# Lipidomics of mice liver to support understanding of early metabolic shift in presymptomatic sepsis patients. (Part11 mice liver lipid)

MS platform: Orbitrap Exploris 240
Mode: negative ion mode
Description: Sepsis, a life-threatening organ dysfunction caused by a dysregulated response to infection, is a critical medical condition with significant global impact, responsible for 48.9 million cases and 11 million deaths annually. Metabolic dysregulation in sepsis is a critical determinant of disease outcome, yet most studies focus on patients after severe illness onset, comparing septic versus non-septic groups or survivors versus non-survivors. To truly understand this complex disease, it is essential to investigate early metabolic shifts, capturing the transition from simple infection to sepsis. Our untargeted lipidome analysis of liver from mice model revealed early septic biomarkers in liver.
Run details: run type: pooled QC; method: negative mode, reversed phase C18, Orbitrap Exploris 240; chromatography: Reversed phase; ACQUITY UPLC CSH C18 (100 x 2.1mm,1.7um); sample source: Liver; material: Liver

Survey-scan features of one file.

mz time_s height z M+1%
910.518 663 3.1e5 1 50
1102.448 663 9.8e4 1 58
843.534 663 4.9e5 1 31
878.602 663 4.0e5 1 52
1040.477 663 1.7e5 - -
858.505 663 1.0e5 - -
888.525 663 1.0e5 1 54
978.507 664 1.0e5 1 64
780.563 665 1.1e5 1 49
1108.465 665 8.0e4 - -
465.247 665 9.1e4 - -
920.554 666 1.4e5 1 46
926.569 666 8.1e4 1 56
1025.161 667 1.6e5 1 96
858.580 667 2.3e5 1 58
800.559 667 1.5e5 1 52
988.541 667 9.5e4 1 61
869.610 673 9.9e4 1 35
868.606 675 1.8e5 - -
977.152 684 1.6e5 1 84
743.139 684 1.4e5 1 68
986.048 685 8.7e4 1 83
988.046 686 1.0e5 1 61
816.612 688 7.4e4 - -
752.559 690 8.2e4 1 51
840.612 692 1.6e5 1 51
780.554 694 9.4e4 1 47
802.338 694 7.6e4 - -
904.618 696 8.8e4 - -
1030.704 696 1.8e5 1 60
888.623 696 1.5e5 1 57
200.859 700 7.8e4 - -
862.607 700 8.1e4 1 64
844.606 702 2.0e5 1 52
768.515 702 1.5e5 - -
830.486 702 9.5e4 1 53
792.554 704 3.5e5 1 53
434.872 704 1.3e5 - -
200.859 711 1.0e5 - -
215.868 712 4.1e5 - -
239.949 712 3.6e5 - -
235.926 712 3.6e5 - -
225.897 712 2.9e5 - -
217.865 712 2.8e5 - -
229.921 712 2.4e5 - -
231.917 712 1.5e5 - -
241.946 712 1.3e5 - -
352.854 712 1.2e5 - -
227.894 712 9.8e4 - -
313.968 712 9.5e4 - -
252.927 712 8.2e4 - -
205.988 712 7.8e4 - -
882.622 713 2.1e5 1 58
834.505 713 1.2e5 - -
1025.161 713 1.1e5 - -
1027.160 713 1.0e5 1 64
1146.434 713 9.8e4 1 49
827.489 713 7.6e4 1 43
848.510 713 1.9e5 1 56
491.359 713 9.4e4 - -
608.331 713 8.0e4 - -
257.819 714 1.6e5 - -
308.907 714 1.1e5 - -
512.166 714 8.7e4 1 34
948.489 714 4.7e5 1 50
808.502 714 2.1e5 1 52
870.491 714 1.6e5 1 57
1010.459 714 1.5e5 1 55
1078.447 714 1.5e5 - -
912.519 714 1.3e5 1 51
1006.451 714 7.3e4 1 54
886.518 715 4.5e5 1 43
1016.476 715 2.5e5 1 51
954.506 715 1.3e5 1 57
864.525 715 1.2e5 1 69
835.519 715 1.2e5 - -
203.087 715 1.2e5 - -
876.490 715 1.0e5 - -
884.525 715 7.7e4 - -
954.444 715 7.4e4 1 59
938.462 716 1.0e5 1 68
964.463 716 7.5e4 1 86
902.492 716 9.2e4 - -
810.500 716 8.5e4 - -
1084.465 717 1.1e5 - -
829.643 720 1.4e5 - -
777.563 721 1.9e5 1 36
816.612 721 8.5e4 1 57
726.544 722 3.6e5 1 47
871.615 722 1.1e5 1 55
830.647 722 7.3e4 - -
776.559 723 3.6e5 - -
1013.200 723 1.4e5 - -
1012.201 725 1.6e5 - -
1011.200 726 1.5e5 - -
1080.190 726 1.0e5 1 87
1079.188 726 9.5e4 - -
1127.168 726 8.3e4 1 94
848.546 726 8.0e4 1 42
1014.199 727 8.9e4 - -
